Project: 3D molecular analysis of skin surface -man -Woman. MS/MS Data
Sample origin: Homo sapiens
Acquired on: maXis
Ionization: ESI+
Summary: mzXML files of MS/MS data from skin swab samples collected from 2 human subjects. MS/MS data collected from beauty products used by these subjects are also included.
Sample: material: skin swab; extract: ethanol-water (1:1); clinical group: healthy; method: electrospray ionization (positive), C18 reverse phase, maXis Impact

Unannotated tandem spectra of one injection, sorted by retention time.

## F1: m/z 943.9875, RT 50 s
dominant (60-100%): 943.986 | major (25-60%): 792.489 | minor (5-25%): 932.836 / 745.449 / 426.955 / 803.521 / 807.373 / 351.831 / 535.881 / 744.721 / 578.897 / 222.159 / 469.748 | trace (0-5%): 784.988

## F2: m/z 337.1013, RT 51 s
dominant (60-100%): 337.102 | major (25-60%): 200.937 / 219.043 / 321.081 / 257.003 / 214.801 | minor (5-25%): 221.743 / 225.117 / 296.204 | trace (0-5%): 177.025

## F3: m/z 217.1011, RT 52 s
dominant (60-100%): 115.096 / 115.152 / 109.857 / 175.134 / 156.962 / 157.086 / 177.971 | major (25-60%): 135.051 / 170.082 / 168.151 | minor (5-25%): 77.920

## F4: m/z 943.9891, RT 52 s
dominant (60-100%): 943.989 | major (25-60%): 390.870 / 837.878 / 650.483 / 367.037 | minor (5-25%): 509.056 / 927.895 / 885.934 / 941.470

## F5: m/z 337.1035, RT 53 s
dominant (60-100%): 337.108 | major (25-60%): 224.246 / 242.108 | minor (5-25%): 271.129 / 313.209 / 335.137 / 303.310 / 317.202

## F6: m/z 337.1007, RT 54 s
dominant (60-100%): 337.103 | major (25-60%): 286.984 / 293.024 / 222.141 / 266.938 / 321.317 | minor (5-25%): 318.924

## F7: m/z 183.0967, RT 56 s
dominant (60-100%): 183.097 | major (25-60%): 165.089 / 181.080 / 91.057 / 141.958 / 125.987 / 159.971 / 131.844 / 144.003 / 156.145 / 97.967 / 143.962 / 111.966 / 95.081 / 118.946 / 165.124 | minor (5-25%): 125.059

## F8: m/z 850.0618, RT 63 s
dominant (60-100%): 808.000 / 514.978 | major (25-60%): 520.889 / 827.969 / 736.866 / 816.276 / 579.352 / 822.611 / 695.935 / 595.371 / 469.451 / 809.042 / 537.139 / 795.562 / 808.979 / 698.595 / 806.581 / 335.793 / 515.149 / 717.128 | minor (5-25%): 705.894 / 809.987 / 758.849 / 671.430 / 694.010 / 805.829

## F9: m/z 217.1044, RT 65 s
dominant (60-100%): 217.106 | major (25-60%): 118.073 / 156.125 / 215.122 | minor (5-25%): 159.026 / 132.164

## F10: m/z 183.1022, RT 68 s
dominant (60-100%): 183.103 | major (25-60%): 156.138 / 156.073 / 98.962 / 153.025 / 141.960 / 153.135 / 143.996 / 97.967 / 158.081 | minor (5-25%): 136.950 / 110.037 / 95.976 / 142.921 / 146.958 / 165.091 / 148.975 / 159.968 / 125.061 / 115.054 / 133.959 / 113.963 / 166.088

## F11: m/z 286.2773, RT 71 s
dominant (60-100%): 265.243 / 191.975 / 284.264 / 217.042 | major (25-60%): 242.945 / 149.137 / 284.159 / 243.239 / 284.112 / 242.913 / 215.201 / 175.057 / 228.998 / 199.066 / 86.930 / 284.065 / 245.071 | minor (5-25%): 201.194 / 284.340

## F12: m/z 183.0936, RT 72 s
dominant (60-100%): 141.958 / 97.071 / 156.140 / 181.080 / 140.183 | major (25-60%): 87.998 / 140.966 / 159.973 / 113.959 / 128.104 / 97.970

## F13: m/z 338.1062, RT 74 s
dominant (60-100%): 223.090 / 159.081 / 157.085 / 319.073 / 319.692 / 183.098 / 188.065 / 295.191 | major (25-60%): 136.071 / 272.872 / 319.115 / 181.006 / 313.205 / 210.930

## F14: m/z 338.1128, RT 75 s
dominant (60-100%): 338.110 / 295.040 / 294.733 / 306.117 / 199.063 / 285.731 | major (25-60%): 336.173 / 227.089 / 336.198 / 228.986 / 205.023 / 290.891 / 306.183 / 313.209 / 319.062 | minor (5-25%): 167.798

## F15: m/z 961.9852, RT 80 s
dominant (60-100%): 959.975 | minor (5-25%): 378.942 / 819.772 / 824.229 / 702.679 / 688.939 / 958.993 / 882.331 / 677.888 / 957.969 / 961.974 / 922.036 / 914.503 / 958.216 / 959.221 | trace (0-5%): 800.872 / 634.581

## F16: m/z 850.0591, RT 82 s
dominant (60-100%): 807.997 | major (25-60%): 808.993 | minor (5-25%): 419.104 / 709.003 / 506.334 / 360.436 / 692.685 / 809.988 / 673.831 / 728.452 / 729.059 / 524.945 / 650.056 / 582.408 / 606.138 / 835.766 / 740.995 / 808.165 / 690.826 / 468.977 / 748.365 / 812.613 / 675.118 / 496.813 / 546.750 / 680.185 / 360.746 / 254.832

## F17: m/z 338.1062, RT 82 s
dominant (60-100%): 338.111 | major (25-60%): 220.903 / 275.856 / 164.925 | minor (5-25%): 295.184

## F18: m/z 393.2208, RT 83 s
dominant (60-100%): 149.022 | major (25-60%): 279.163 | minor (5-25%): 347.180 / 279.138 / 329.185 / 242.204 / 390.233 / 167.035 / 280.203 / 279.072 / 363.063 / 180.030 / 264.100 / 280.170 / 309.150 / 332.127 / 235.098 / 237.899

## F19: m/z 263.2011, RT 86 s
dominant (60-100%): 261.108 | major (25-60%): 127.001 / 171.998 | minor (5-25%): 247.131 / 244.943 / 220.104 / 149.135 / 241.031 / 247.028 / 261.158 / 245.089

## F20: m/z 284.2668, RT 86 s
dominant (60-100%): 188.062 / 269.146 / 248.250 / 262.059 / 265.148 / 205.114 / 265.252 / 199.169 / 239.051 / 111.945 | major (25-60%): 143.139 / 83.109 / 97.868 | minor (5-25%): 205.197

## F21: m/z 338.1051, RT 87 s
dominant (60-100%): 127.111 / 255.120 / 293.044 / 295.085 / 336.318 / 248.278 | major (25-60%): 178.971 / 251.967 / 298.844 / 295.201 / 134.947 / 310.096

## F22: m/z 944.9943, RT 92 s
dominant (60-100%): 945.006 | major (25-60%): 543.037 / 660.460 / 372.871 / 344.855 / 665.395 / 783.634 | minor (5-25%): 853.541 / 800.094 / 942.337 / 847.956 / 897.834 / 677.970 / 243.078 / 777.517 / 756.259

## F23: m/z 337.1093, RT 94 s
dominant (60-100%): 337.106 | major (25-60%): 293.051 / 335.202 / 105.030 / 292.891 / 125.987 / 188.956 / 241.906 / 150.182 / 265.149 / 257.249 | minor (5-25%): 313.205

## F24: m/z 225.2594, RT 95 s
dominant (60-100%): 223.103 | major (25-60%): 149.052 / 114.097 / 208.144 / 159.966 / 221.068

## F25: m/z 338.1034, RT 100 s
dominant (60-100%): 338.100 / 217.083 / 223.061 | major (25-60%): 331.210 / 298.868 / 127.954 / 263.017 / 307.243 / 143.085 / 180.947 / 205.095 / 236.250 / 224.986 / 226.955 / 280.267 / 290.874 / 300.156 / 244.993 | minor (5-25%): 336.009 / 261.319 / 151.887 / 227.069

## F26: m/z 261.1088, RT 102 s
dominant (60-100%): 219.025 / 244.937 / 216.198

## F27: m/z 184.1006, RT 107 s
dominant (60-100%): 184.098 / 141.956 / 114.955 / 167.105 / 97.973 / 157.149 / 165.137 | major (25-60%): 163.947 / 128.951 / 98.974 / 120.073 | minor (5-25%): 142.032

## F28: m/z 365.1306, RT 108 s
dominant (60-100%): 365.130 | minor (5-25%): 285.015 / 268.041 / 121.910 / 344.267 / 253.062 / 323.217 / 341.246 / 250.151 / 185.145 / 121.954 / 362.809

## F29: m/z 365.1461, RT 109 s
dominant (60-100%): 265.129 / 319.108 / 307.152 / 325.091 / 338.153 | major (25-60%): 243.093 / 363.249 / 306.225 / 361.362 / 360.829 | minor (5-25%): 282.326

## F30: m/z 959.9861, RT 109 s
dominant (60-100%): 957.996 / 638.527 / 787.957 | major (25-60%): 720.042 / 534.081 / 958.110 / 940.963 / 656.078 / 859.779 / 957.942 / 844.968 / 806.310 | minor (5-25%): 821.459 / 957.556 / 750.751 / 880.167

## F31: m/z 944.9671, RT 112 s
dominant (60-100%): 470.983 / 249.160 / 513.498 / 737.472 / 873.432 / 590.810 / 941.452 / 767.896 / 693.104 / 508.948 / 295.246 / 639.725 / 942.698 | major (25-60%): 716.825 / 942.619 / 375.096 / 599.005 / 924.224 / 713.733 / 685.251

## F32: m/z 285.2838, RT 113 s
dominant (60-100%): 199.200 / 215.204 / 168.141 / 187.171 / 123.112 / 207.103 / 241.142 / 114.089 / 107.086 / 167.143 / 283.158 / 246.900 / 149.106 / 254.149 / 281.110 / 124.830 / 176.210 | major (25-60%): 152.147 / 191.055 / 243.221 / 178.171 / 211.003 / 149.011 / 262.853 | minor (5-25%): 177.825 / 273.326

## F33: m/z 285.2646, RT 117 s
dominant (60-100%): 237.049 / 243.128 / 121.109 / 283.267 / 226.152 / 247.076 / 111.117 / 165.163 | major (25-60%): 131.002 / 174.155 / 269.251 / 268.276 / 283.307 / 240.880 / 243.230 | minor (5-25%): 201.016

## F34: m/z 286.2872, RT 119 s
dominant (60-100%): 284.306 / 195.095 / 125.081 / 268.269 / 266.138 / 172.975 / 246.903 / 243.242 / 159.129 / 120.971 / 168.916 / 201.194 | major (25-60%): 244.990 / 171.070 / 252.173

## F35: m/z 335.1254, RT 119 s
dominant (60-100%): 286.138 / 221.080 / 289.109 / 242.994 / 299.157 / 331.366 / 159.094 / 333.154 / 246.232 | major (25-60%): 244.987 / 285.899 / 261.174 / 221.101

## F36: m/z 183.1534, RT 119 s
dominant (60-100%): 141.958 | major (25-60%): 131.976 / 181.121 / 146.847 / 123.040 / 148.979 / 159.973 | minor (5-25%): 139.108 / 137.099 / 142.958 / 181.084 / 160.906 / 169.893 / 156.148 | trace (0-5%): 111.123

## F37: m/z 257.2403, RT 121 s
dominant (60-100%): 257.239 / 237.184 | major (25-60%): 163.064 / 221.184 / 255.083 / 136.122 / 219.040 / 255.124 / 237.215 / 111.079 / 130.972 / 129.091 / 163.113 / 188.169 / 239.153 | minor (5-25%): 215.073 / 185.893 / 144.108

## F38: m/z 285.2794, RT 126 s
dominant (60-100%): 285.277 | major (25-60%): 135.121 / 245.003 / 183.915 / 97.106 / 109.099 / 111.117 / 151.012 / 189.046 / 242.820 / 185.159 / 266.012 / 131.109 / 243.227 / 267.276 / 192.999 / 214.175 / 186.230 / 251.203 | minor (5-25%): 135.985 / 191.939 / 256.012 / 229.182

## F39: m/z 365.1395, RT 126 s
dominant (60-100%): 365.137 | minor (5-25%): 136.066 / 303.084 / 272.711 / 346.194 / 149.026 | trace (0-5%): 114.133

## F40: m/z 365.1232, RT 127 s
dominant (60-100%): 320.361 / 150.028 / 164.118 / 337.119 / 258.899 / 344.020 | major (25-60%): 305.139 / 361.113 / 248.090 | minor (5-25%): 363.116

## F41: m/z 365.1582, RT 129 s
dominant (60-100%): 206.128 / 334.879 / 255.095 / 363.253 / 363.215 / 308.332 / 163.029 | major (25-60%): 293.082

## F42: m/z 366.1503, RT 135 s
dominant (60-100%): 109.099 / 283.129 / 228.110 / 278.988 / 255.124

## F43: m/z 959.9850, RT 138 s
dominant (60-100%): 957.945 / 769.336 / 837.550 / 384.975 / 948.347 / 839.510 / 483.173 / 733.170 / 958.003 / 907.696 | major (25-60%): 927.610 / 899.063 / 783.957 / 872.015 / 862.028 / 910.378 | minor (5-25%): 485.753

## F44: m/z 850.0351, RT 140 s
dominant (60-100%): 808.000 | major (25-60%): 485.990 / 371.098 / 461.956 / 342.925 / 720.870 / 724.825 / 196.968 / 521.984 / 850.037 / 474.961 / 605.437 / 749.509 / 810.016 / 655.992 / 523.208 / 568.965 / 808.978 / 584.951 / 622.143 / 636.904 / 358.941 / 543.975 / 583.970 | minor (5-25%): 288.003 / 319.941 / 479.984 / 675.992

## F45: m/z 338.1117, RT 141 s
dominant (60-100%): 171.127 / 336.139 / 149.016 / 338.108 / 209.122 / 241.056 / 336.257 | major (25-60%): 276.084 / 312.083 | minor (5-25%): 135.973

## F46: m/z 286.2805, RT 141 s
dominant (60-100%): 253.198 / 212.074 / 196.214 / 178.165 / 244.996 / 249.192 / 229.224 / 131.976 / 249.154 | major (25-60%): 131.002 / 284.296 / 187.825

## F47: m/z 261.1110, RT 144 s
dominant (60-100%): 208.921 / 244.993 / 244.928 | major (25-60%): 218.955

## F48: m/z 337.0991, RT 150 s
dominant (60-100%): 337.102 | major (25-60%): 169.939 / 206.797 / 263.001 | minor (5-25%): 215.876 / 323.171 / 177.004 / 297.126 / 225.107 / 279.161 / 261.918 / 335.129 / 257.073 / 196.136 / 235.880 / 279.265 / 296.023 | trace (0-5%): 280.763

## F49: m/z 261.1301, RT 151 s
dominant (60-100%): 261.132 | major (25-60%): 259.126 / 217.159 / 177.165

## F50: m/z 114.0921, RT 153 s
dominant (60-100%): 114.090 | major (25-60%): 77.007 / 101.254 / 90.491 | trace (0-5%): 96.532

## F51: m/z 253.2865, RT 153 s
dominant (60-100%): 251.122 | major (25-60%): 131.075 / 251.164 / 205.078 / 198.830 / 235.202 / 239.140 / 237.196 | minor (5-25%): 234.952
